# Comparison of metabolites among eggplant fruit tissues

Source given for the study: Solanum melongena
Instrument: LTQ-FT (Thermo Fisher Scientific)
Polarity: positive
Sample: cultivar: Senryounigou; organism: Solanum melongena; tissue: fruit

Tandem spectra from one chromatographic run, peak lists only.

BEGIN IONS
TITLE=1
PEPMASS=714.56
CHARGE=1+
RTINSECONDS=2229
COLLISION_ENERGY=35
696.39 100
534.42 18
END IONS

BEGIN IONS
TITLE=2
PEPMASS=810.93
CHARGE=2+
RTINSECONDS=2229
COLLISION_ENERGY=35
1165.65 14
1164.67 35
1065.47 15
788.15 27
737.12 79
736.46 100
723.06 15
722.46 16
681.05 20
680.08 84
END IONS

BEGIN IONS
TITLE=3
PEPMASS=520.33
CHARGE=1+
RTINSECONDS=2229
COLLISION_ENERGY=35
501.44 15
500.39 50
185.10 7
184.10 100
END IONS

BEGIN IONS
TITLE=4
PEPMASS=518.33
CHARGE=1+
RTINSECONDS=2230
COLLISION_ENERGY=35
501.37 11
500.38 42
185.19 4
184.15 100
END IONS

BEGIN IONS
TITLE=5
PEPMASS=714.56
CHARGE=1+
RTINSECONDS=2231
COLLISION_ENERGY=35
696.41 100
534.36 16
END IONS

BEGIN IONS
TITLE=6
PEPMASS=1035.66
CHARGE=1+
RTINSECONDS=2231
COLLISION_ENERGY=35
701.32 18
533.29 5
532.29 5
519.38 17
518.32 100
501.45 13
500.38 47
END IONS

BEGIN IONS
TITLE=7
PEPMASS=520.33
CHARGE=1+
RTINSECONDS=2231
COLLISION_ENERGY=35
501.49 15
500.44 51
185.13 6
184.13 100
END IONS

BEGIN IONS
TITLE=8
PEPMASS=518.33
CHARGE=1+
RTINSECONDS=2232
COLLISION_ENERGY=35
501.34 10
500.37 42
184.12 100
END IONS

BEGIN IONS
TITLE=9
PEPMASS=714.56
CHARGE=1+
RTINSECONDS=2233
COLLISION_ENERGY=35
696.43 100
534.38 16
END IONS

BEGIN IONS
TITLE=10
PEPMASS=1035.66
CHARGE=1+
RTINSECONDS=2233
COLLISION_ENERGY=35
701.32 5
532.27 6
519.35 19
518.28 100
501.38 12
500.40 51
END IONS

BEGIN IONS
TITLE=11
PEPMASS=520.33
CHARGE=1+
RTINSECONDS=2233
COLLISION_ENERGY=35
501.37 16
500.36 52
185.20 6
184.17 100
END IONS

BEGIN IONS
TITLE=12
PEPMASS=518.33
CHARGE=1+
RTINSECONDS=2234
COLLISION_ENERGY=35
501.46 9
500.38 46
184.12 100
END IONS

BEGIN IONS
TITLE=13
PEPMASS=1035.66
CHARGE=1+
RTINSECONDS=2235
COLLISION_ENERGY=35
701.28 12
642.35 4
532.39 8
519.38 24
518.32 100
501.46 7
500.42 48
END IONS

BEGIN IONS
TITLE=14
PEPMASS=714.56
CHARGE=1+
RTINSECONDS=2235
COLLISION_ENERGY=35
696.40 100
534.41 16
END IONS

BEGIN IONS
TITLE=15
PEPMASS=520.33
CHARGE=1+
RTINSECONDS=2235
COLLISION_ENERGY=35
501.40 14
500.37 52
185.12 7
184.15 100
END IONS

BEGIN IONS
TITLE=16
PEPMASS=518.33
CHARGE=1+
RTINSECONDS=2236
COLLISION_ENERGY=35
501.45 13
500.35 39
185.22 4
184.15 100
END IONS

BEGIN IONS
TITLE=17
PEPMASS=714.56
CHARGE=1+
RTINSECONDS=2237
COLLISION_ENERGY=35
696.39 100
534.52 16
END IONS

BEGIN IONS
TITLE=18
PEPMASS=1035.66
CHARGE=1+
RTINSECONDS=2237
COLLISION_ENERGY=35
701.35 13
532.09 4
519.42 16
518.32 100
501.48 7
500.42 53
END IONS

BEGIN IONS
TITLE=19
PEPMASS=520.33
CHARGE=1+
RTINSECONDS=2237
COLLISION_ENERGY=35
501.37 14
500.35 52
185.17 7
184.13 100
END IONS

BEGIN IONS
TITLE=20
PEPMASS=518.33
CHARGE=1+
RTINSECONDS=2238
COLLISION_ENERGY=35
501.43 12
500.43 52
185.16 5
184.07 100
END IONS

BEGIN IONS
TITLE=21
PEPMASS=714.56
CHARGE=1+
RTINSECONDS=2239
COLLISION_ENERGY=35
696.39 100
534.45 16
END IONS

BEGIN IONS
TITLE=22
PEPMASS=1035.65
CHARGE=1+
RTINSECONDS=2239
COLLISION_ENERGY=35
1016.67 13
701.08 9
532.43 16
519.35 33
518.30 100
501.49 5
500.45 52
END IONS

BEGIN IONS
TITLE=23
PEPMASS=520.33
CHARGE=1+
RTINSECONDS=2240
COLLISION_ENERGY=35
501.41 14
500.39 53
185.19 7
184.14 100
END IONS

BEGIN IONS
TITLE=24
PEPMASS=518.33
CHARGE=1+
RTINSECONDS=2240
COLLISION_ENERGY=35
501.48 11
500.37 47
185.19 4
184.13 100
END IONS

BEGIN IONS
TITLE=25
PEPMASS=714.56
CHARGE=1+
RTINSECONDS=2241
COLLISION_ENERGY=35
696.41 100
534.40 16
END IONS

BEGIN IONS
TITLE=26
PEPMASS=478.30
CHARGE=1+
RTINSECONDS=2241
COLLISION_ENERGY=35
338.35 10
337.38 100
END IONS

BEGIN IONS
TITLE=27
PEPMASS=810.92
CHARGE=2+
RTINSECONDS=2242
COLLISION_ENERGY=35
1165.68 11
1164.66 20
788.18 19
737.64 19
736.67 100
723.18 10
681.10 13
680.10 56
666.57 13
665.89 11
END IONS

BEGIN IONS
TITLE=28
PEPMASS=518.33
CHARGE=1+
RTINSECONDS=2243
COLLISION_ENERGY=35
501.46 12
500.38 45
185.11 5
184.13 100
END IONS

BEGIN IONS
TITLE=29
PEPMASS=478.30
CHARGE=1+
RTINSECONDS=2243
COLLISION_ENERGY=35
460.20 4
338.31 17
337.31 100
END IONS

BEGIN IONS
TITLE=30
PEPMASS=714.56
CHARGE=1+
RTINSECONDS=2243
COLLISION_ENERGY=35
696.41 100
534.39 16
END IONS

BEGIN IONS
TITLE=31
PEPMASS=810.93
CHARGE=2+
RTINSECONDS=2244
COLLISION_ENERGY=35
1221.68 12
1164.62 18
1065.51 11
788.16 15
737.64 21
736.63 100
722.63 14
681.10 10
680.11 60
666.11 16
END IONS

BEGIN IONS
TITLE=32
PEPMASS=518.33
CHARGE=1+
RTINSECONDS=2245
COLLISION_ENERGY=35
501.40 11
500.39 44
184.13 100
END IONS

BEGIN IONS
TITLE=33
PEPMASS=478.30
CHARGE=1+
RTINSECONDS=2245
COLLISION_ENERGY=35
338.40 13
337.34 100
END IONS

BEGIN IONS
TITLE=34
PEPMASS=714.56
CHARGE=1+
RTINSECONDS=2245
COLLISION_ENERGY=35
696.40 100
695.78 6
534.39 17
516.57 4
END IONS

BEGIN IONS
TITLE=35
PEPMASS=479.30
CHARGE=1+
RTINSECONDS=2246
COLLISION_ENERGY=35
460.29 4
338.30 23
337.32 100
END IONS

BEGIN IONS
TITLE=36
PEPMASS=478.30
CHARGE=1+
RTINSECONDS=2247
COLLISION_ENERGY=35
338.29 15
337.33 100
END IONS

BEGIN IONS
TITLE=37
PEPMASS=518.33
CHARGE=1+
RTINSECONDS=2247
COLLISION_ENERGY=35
501.51 13
500.33 46
184.12 100
END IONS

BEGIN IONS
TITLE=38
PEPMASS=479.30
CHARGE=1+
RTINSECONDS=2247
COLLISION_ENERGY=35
338.38 22
337.38 100
END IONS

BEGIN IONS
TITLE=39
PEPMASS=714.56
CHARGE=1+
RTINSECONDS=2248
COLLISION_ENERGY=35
696.38 100
534.39 18
END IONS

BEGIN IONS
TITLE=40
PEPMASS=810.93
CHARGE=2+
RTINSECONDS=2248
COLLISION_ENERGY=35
1165.67 16
1164.63 35
788.10 21
737.12 96
736.39 89
722.68 26
680.95 17
680.09 100
666.67 16
665.87 13
END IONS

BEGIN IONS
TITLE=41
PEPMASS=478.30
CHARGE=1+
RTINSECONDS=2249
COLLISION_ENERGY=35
338.36 14
337.39 100
END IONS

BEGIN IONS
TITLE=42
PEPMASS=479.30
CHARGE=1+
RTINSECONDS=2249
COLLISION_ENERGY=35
338.36 21
337.35 100
END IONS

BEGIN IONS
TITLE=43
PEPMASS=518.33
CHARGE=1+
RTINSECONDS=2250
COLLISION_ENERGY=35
501.46 11
500.40 44
184.13 100
END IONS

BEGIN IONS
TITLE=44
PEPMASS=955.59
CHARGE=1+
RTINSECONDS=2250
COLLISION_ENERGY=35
478.18 100
338.36 4
337.32 70
END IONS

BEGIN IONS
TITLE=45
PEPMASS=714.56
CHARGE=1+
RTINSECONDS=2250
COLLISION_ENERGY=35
696.43 100
534.48 16
END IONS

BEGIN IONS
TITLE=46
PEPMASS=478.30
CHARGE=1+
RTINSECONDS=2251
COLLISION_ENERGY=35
338.34 13
337.36 100
END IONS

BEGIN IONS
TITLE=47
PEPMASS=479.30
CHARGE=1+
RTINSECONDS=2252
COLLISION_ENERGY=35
338.35 23
337.39 100
END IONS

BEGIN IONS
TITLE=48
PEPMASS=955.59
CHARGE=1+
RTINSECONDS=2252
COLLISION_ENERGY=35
479.23 10
478.15 100
338.41 6
337.39 63
END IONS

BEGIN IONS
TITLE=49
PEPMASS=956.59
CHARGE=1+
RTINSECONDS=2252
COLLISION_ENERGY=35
479.10 19
478.15 100
338.34 12
337.34 62
END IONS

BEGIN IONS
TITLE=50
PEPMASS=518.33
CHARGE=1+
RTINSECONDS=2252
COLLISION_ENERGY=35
501.46 11
500.43 47
184.20 100
END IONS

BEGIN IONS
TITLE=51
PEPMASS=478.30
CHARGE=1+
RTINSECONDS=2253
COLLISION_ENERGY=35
338.34 13
337.35 100
END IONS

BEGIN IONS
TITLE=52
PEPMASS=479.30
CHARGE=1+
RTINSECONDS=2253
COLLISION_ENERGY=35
460.26 4
338.34 21
337.34 100
END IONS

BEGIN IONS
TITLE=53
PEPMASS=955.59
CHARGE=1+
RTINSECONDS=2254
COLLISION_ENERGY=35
478.18 100
337.32 67
END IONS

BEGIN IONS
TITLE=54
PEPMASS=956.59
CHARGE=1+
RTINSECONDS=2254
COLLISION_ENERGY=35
479.23 15
478.16 100
338.37 11
337.32 61
END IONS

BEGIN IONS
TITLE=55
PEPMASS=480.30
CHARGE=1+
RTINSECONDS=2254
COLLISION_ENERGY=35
460.27 5
339.37 5
338.33 42
337.39 100
END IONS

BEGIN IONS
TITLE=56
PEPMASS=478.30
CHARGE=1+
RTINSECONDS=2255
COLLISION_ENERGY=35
338.35 15
337.37 100
END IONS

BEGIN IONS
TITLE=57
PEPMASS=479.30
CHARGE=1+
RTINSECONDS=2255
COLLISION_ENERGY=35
460.27 4
338.29 21
337.30 100
END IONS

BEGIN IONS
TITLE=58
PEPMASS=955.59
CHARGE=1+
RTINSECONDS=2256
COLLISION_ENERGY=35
479.18 4
478.15 100
337.30 66
END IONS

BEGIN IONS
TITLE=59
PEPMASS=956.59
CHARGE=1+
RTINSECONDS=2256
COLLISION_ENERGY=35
479.25 19
478.14 100
338.46 10
337.39 61
END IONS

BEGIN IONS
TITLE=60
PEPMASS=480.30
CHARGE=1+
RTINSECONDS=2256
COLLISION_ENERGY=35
460.24 5
339.45 6
338.35 48
337.40 100
END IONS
